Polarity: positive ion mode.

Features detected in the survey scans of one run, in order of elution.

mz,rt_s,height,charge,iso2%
138.982,918,3.1e1,-,-
522.508,918,3.1e1,-,-
540.557,918,2.9e1,-,-
494.478,918,2.7e1,3,-
559.159,918,2.5e1,-,-
632.628,918,2.5e1,-,-
646.642,918,2.4e1,-,-
146.978,918,2.3e1,-,-
600.561,918,1.6e1,-,-
518.480,918,1.4e1,-,-
659.654,918,1.2e1,-,-
660.650,919,2.5e1,-,-
563.551,919,2.3e1,-,-
117.966,919,2.0e1,-,-
579.589,919,1.9e1,-,-
314.289,919,1.3e1,-,-
590.585,919,3.5e1,-,-
664.682,919,2.0e1,-,-
103.963,919,1.6e1,-,-
567.579,919,1.5e1,-,-
313.280,920,5.7e1,-,-
534.515,920,3.6e1,-,-
562.544,920,3.4e1,-,-
508.503,920,2.6e1,-,-
579.577,920,2.6e1,-,-
623.644,920,2.3e1,-,-
100.963,920,2.1e1,-,-
113.521,920,1.4e1,-,-
686.675,920,1.2e1,-,-
639.676,920,1.1e1,-,-
548.543,921,3.5e1,-,-
520.504,921,3.2e1,-,-
716.220,921,1.2e1,-,-
165.997,921,3.5e1,-,-
146.986,921,2.8e1,-,-
498.508,921,2.6e1,-,-
928.265,921,1.5e1,-,-
663.674,921,1.4e1,-,-
582.597,922,3.5e1,-,-
574.541,922,3.2e1,-,-
484.500,922,2.1e1,-,-
506.484,922,2.1e1,-,-
537.523,922,2.1e1,-,-
581.604,922,2.0e1,-,-
617.587,922,1.8e1,-,-
591.570,922,1.5e1,-,-
105.963,922,1.0e1,-,-
526.539,922,3.2e1,-,-
586.548,922,2.9e1,-,-
549.533,922,1.9e1,-,-
313.915,922,1.8e1,-,-
625.635,922,1.8e1,-,-
467.284,922,1.2e1,-,-
468.465,922,1.2e1,-,-
648.668,923,3.3e1,-,-
650.663,923,3.0e1,-,-
532.495,923,2.0e1,-,-
494.492,923,2.0e1,-,-
167.996,923,1.2e1,-,-
109.522,923,1.2e1,-,-
145.962,923,4.1e1,-,-
567.573,923,2.7e1,-,-
102.095,923,1.9e1,-,-
509.499,923,1.6e1,-,-
500.540,923,1.2e1,-,-
576.564,924,4.4e1,-,-
594.607,924,3.4e1,-,-
618.602,924,3.3e1,-,-
512.539,924,2.6e1,-,-
630.605,924,2.6e1,-,-
256.921,924,2.1e1,-,-
337.283,924,1.5e1,-,-
102.508,924,9.0e0,-,-
550.537,924,5.1e1,-,-
606.608,924,4.2e1,-,-
313.280,924,3.3e1,-,-
621.611,924,1.8e1,-,-
578.576,925,5.2e1,-,-
538.542,925,4.6e1,-,-
562.550,925,3.5e1,-,-
548.530,925,3.3e1,-,-
103.961,925,1.9e1,-,-
494.797,925,1.6e1,-,-
528.546,925,1.6e1,-,-
536.525,925,4.5e1,-,-
616.587,925,2.7e1,-,-
607.591,925,2.5e1,-,-
114.020,925,1.7e1,-,-
110.025,925,1.6e1,-,-
611.637,925,1.5e1,-,-
583.620,925,1.5e1,-,-
518.485,925,1.4e1,-,-
643.584,925,1.4e1,-,-
542.556,926,1.4e1,-,-
720.756,926,1.1e1,-,-
637.646,926,1.9e1,-,-
258.923,926,9.1e0,-,-
590.584,927,4.0e1,-,-
648.650,927,3.5e1,-,-
102.131,927,2.5e1,-,-
577.564,927,2.4e1,-,-
504.472,927,2.0e1,-,-
644.615,927,1.9e1,-,-
560.536,927,3.2e1,-,-
523.526,927,2.7e1,-,-
602.577,927,2.6e1,-,-
614.572,927,2.4e1,-,-
631.621,927,1.7e1,-,-
117.970,927,1.2e1,-,-
551.547,928,2.7e1,-,-
579.581,928,2.6e1,-,-
156.996,928,1.5e1,-,-
172.994,928,9.1e0,-,-
284.919,928,3.3e1,-,-
658.636,928,3.2e1,-,-
632.617,928,3.0e1,-,-
678.702,928,2.3e1,-,-
513.542,928,1.1e1,-,-
149.025,928,1.0e1,-,-
524.536,929,4.6e1,-,-
507.278,929,3.5e1,-,-
663.666,929,2.6e1,-,-
286.911,929,2.3e1,-,-
114.017,929,1.8e1,-,-
561.537,929,1.5e1,-,-
505.274,929,1.2e1,-,-
705.704,929,1.0e1,-,-
534.519,929,3.2e1,-,-
496.497,929,3.0e1,-,-
535.519,929,2.8e1,-,-
480.457,929,1.9e1,-,-
140.963,929,1.1e1,-,-
442.445,929,1.0e1,-,-
541.574,930,1.7e1,-,-
665.682,930,1.7e1,-,-
245.887,930,3.5e1,-,-
508.501,930,3.3e1,-,-
609.620,930,2.6e1,-,-
649.657,930,2.4e1,-,-
142.999,930,2.3e1,-,-
506.482,930,2.1e1,-,-
125.976,930,1.0e1,-,-
552.555,931,4.3e1,-,-
565.561,931,2.6e1,-,-
521.483,931,1.7e1,-,-
117.966,931,1.5e1,-,-
507.494,931,1.4e1,-,-
538.545,932,5.1e1,-,-
606.598,932,4.9e1,-,-
578.567,932,4.6e1,-,-
634.641,932,3.9e1,-,-
608.628,932,3.7e1,-,-
539.554,932,2.9e1,-,-
577.553,932,2.2e1,-,-
537.537,932,1.9e1,-,-
647.646,932,1.6e1,-,-
526.539,932,3.4e1,-,-
101.511,932,3.0e1,-,-
623.640,932,2.8e1,-,-
528.549,932,2.0e1,-,-
572.518,932,1.7e1,-,-
580.589,933,4.4e1,-,-
602.586,933,3.1e1,-,-
644.611,933,2.1e1,-,-
584.627,933,1.5e1,-,-
568.598,933,3.6e1,-,-
634.630,933,3.5e1,-,-
664.679,933,3.1e1,-,-
674.665,933,2.2e1,-,-
511.510,933,2.1e1,-,-
137.970,933,1.1e1,-,-
646.639,934,2.9e1,-,-
520.492,934,2.7e1,-,-
676.676,934,2.6e1,-,-
182.195,934,1.4e1,-,-
245.889,934,3.0e1,-,-
591.579,934,2.4e1,-,-
544.516,934,1.1e1,-,-
113.968,934,8.4e0,-,-
140.999,935,5.5e1,-,-
566.576,935,5.2e1,-,-
498.512,935,2.6e1,-,-
549.535,935,2.1e1,-,-
601.559,935,1.5e1,-,-
730.733,935,9.1e0,-,-
510.506,935,4.7e1,-,-
638.669,935,3.1e1,-,-
574.544,935,2.9e1,1,-
589.570,935,2.4e1,-,-
704.710,935,2.0e1,-,-
114.017,935,2.0e1,-,-
103.959,935,1.4e1,-,-
568.581,936,3.9e1,-,-
553.566,936,3.1e1,-,-
520.507,936,2.3e1,-,-
659.647,936,1.8e1,-,-
631.595,936,2.5e1,-,-
556.580,936,1.9e1,-,-
559.501,936,1.5e1,-,-
522.513,937,4.5e1,-,-
546.514,937,3.2e1,-,-
560.529,937,2.8e1,-,-
498.518,937,2.3e1,-,-
117.967,937,1.5e1,-,-
136.029,937,1.1e1,-,-
650.669,937,3.3e1,-,-
142.996,937,2.6e1,-,-
664.695,937,2.6e1,-,-
507.286,937,2.2e1,-,-
584.615,937,1.2e1,-,-
112.522,938,5.4e1,-,-
562.545,938,5.2e1,-,-
622.634,938,4.3e1,1,-
567.582,938,2.8e1,-,-
647.634,938,2.6e1,-,-
165.998,938,2.5e1,-,-
512.518,938,2.5e1,-,-
642.600,938,2.1e1,-,-
651.658,938,2.0e1,-,-
453.785,938,1.6e1,-,-
105.960,938,1.3e1,-,-
365.113,938,1.0e1,-,-
604.588,938,4.3e1,-,-
540.557,938,3.7e1,-,-
102.094,938,2.1e1,-,-
643.609,938,2.0e1,-,-
597.644,938,1.5e1,-,-
472.495,938,1.1e1,-,-
167.987,938,9.1e0,-,-
620.627,939,4.5e1,-,-
510.510,939,3.7e1,-,-
593.602,939,3.1e1,-,-
115.972,939,2.5e1,-,-
532.500,939,2.4e1,-,-
535.516,939,1.9e1,-,-
313.280,939,1.9e1,-,-
613.541,939,1.1e1,-,-
760.749,939,8.1e0,-,-
606.609,939,4.7e1,-,-
583.609,939,2.0e1,-,-
684.646,939,1.9e1,-,-
506.489,939,1.7e1,-,-
480.474,939,1.5e1,-,-
673.651,940,1.7e1,-,-
718.737,940,1.1e1,-,-
117.965,940,9.1e0,-,-
621.621,940,2.5e1,-,-
109.525,940,1.0e1,-,-
384.356,941,5.8e1,-,-
568.592,941,3.9e1,-,-
634.627,941,3.5e1,-,-
658.625,941,2.8e1,-,-
652.686,941,2.7e1,-,-
103.960,941,2.1e1,-,-
413.272,941,1.6e1,-,-
243.893,941,5.6e1,-,-
594.606,941,4.7e1,-,-
574.546,941,4.3e1,-,-
582.597,941,3.5e1,-,-
520.496,941,3.0e1,-,-
628.584,941,2.6e1,-,-
140.964,941,1.8e1,-,-
685.646,941,8.1e0,-,-
704.702,942,2.0e1,-,-
522.519,942,4.3e1,-,-
526.539,942,3.5e1,-,-
631.623,942,1.9e1,-,-
584.499,942,1.6e1,-,-
606.607,943,5.6e1,-,-
600.572,943,2.7e1,-,-
453.790,943,1.6e1,-,-
117.968,943,1.1e1,-,-
548.536,943,4.1e1,-,-
618.613,943,3.8e1,-,-
650.655,943,3.5e1,-,-
577.560,943,2.7e1,-,-
670.642,943,1.8e1,-,-
518.484,943,1.6e1,-,-
171.160,943,1.1e1,-,-
718.704,943,1.1e1,-,-
524.534,944,4.5e1,-,-
567.574,944,3.5e1,-,-
662.668,944,3.4e1,-,-
688.689,944,2.3e1,-,-
509.481,944,1.9e1,-,-
786.522,944,1.8e1,-,-
528.570,944,1.6e1,-,-
582.607,944,4.4e1,-,-
223.996,944,3.7e1,-,-
605.598,944,2.9e1,-,-
186.991,944,2.9e1,-,-
591.579,944,2.4e1,-,-
597.632,944,1.5e1,-,-
393.304,944,1.3e1,-,-
182.972,945,5.1e1,-,-
646.631,945,4.1e1,-,-
146.990,945,3.3e1,-,-
581.595,945,2.9e1,-,-
551.543,945,2.7e1,-,-
561.530,945,1.8e1,-,-
702.720,945,1.7e1,-,-
495.468,945,1.3e1,-,-
504.468,945,1.2e1,-,-
541.566,945,2.3e1,-,-
927.255,945,2.2e1,-,-
313.268,945,1.0e1,-,-
536.526,946,5.6e1,-,-
608.618,946,5.5e1,-,-
722.760,946,9.1e0,-,-
548.525,946,4.3e1,-,-
497.498,946,1.5e1,-,-
685.664,946,1.0e1,-,-
568.586,947,5.3e1,-,-
636.657,947,4.1e1,-,-
632.612,947,3.7e1,-,-
572.522,947,2.2e1,-,-
101.973,947,1.0e1,-,-
577.556,947,2.7e1,-,-
498.513,947,2.5e1,-,-
284.919,947,2.4e1,-,-
690.704,947,2.0e1,-,-
182.198,947,1.8e1,-,-
746.712,947,1.0e1,-,-
483.499,947,9.2e0,-,-
538.546,948,5.4e1,-,-
524.526,948,5.3e1,-,-
715.214,948,2.1e1,1,-
494.476,948,1.9e1,-,-
715.688,948,1.8e1,-,-
453.796,948,1.3e1,-,-
554.571,948,5.3e1,-,-
646.645,948,3.4e1,-,-
520.490,948,2.9e1,-,-
619.610,948,2.7e1,-,-
496.499,948,2.3e1,-,-
537.526,948,2.1e1,-,-
552.558,949,5.7e1,-,-
620.620,949,4.8e1,-,-
635.643,949,2.9e1,-,-
661.637,949,2.3e1,-,-
101.513,949,2.0e1,-,-
141.002,949,3.4e1,-,-
600.560,949,2.9e1,-,-
609.610,949,2.7e1,-,-
539.553,949,2.4e1,-,-
185.988,949,8.1e0,-,-
182.970,950,4.6e1,-,-
534.507,950,3.8e1,-,-
510.520,950,3.7e1,-,-
498.506,950,2.7e1,-,-
680.679,950,2.4e1,-,-
615.568,950,2.1e1,-,-
928.262,950,1.7e1,-,-
593.589,950,3.2e1,-,-
633.628,950,2.4e1,-,-
651.668,950,2.0e1,-,-
726.681,950,1.3e1,-,-
622.635,951,4.4e1,-,-
522.511,951,4.3e1,-,-
146.988,951,3.4e1,-,-
574.553,951,3.1e1,-,-
708.739,951,2.1e1,-,-
720.747,951,2.0e1,-,-
528.567,951,1.8e1,-,-
671.641,951,1.7e1,-,-
165.997,951,1.4e1,-,-
157.088,951,1.3e1,-,-
648.652,951,4.9e1,-,-
562.537,951,4.8e1,-,-
676.690,951,3.8e1,-,-
534.507,951,3.8e1,-,-
555.577,951,3.0e1,-,-
546.516,951,2.6e1,-,-
115.967,951,1.9e1,-,-
184.988,952,5.7e1,-,-
624.640,952,4.6e1,-,-
610.629,952,4.0e1,-,-
638.662,952,3.9e1,-,-
609.623,952,3.5e1,-,-
102.131,952,2.4e1,-,-
673.642,952,1.7e1,-,-
655.609,952,1.4e1,-,-
540.559,952,4.8e1,-,-
620.631,952,4.7e1,-,-
591.583,952,2.9e1,-,-
100.017,952,2.7e1,-,-
513.527,952,1.5e1,-,-
582.609,953,5.0e1,-,-
605.599,953,2.5e1,-,-
649.654,953,2.5e1,-,-
406.347,953,4.2e1,1,-
602.580,953,3.3e1,-,-
595.597,953,3.0e1,-,-
117.967,953,9.1e0,-,-
111.523,954,4.2e1,-,-
690.687,954,3.0e1,-,-
508.495,954,2.8e1,-,-
549.533,954,2.6e1,-,-
643.607,954,2.1e1,-,-
458.474,954,9.1e0,-,-
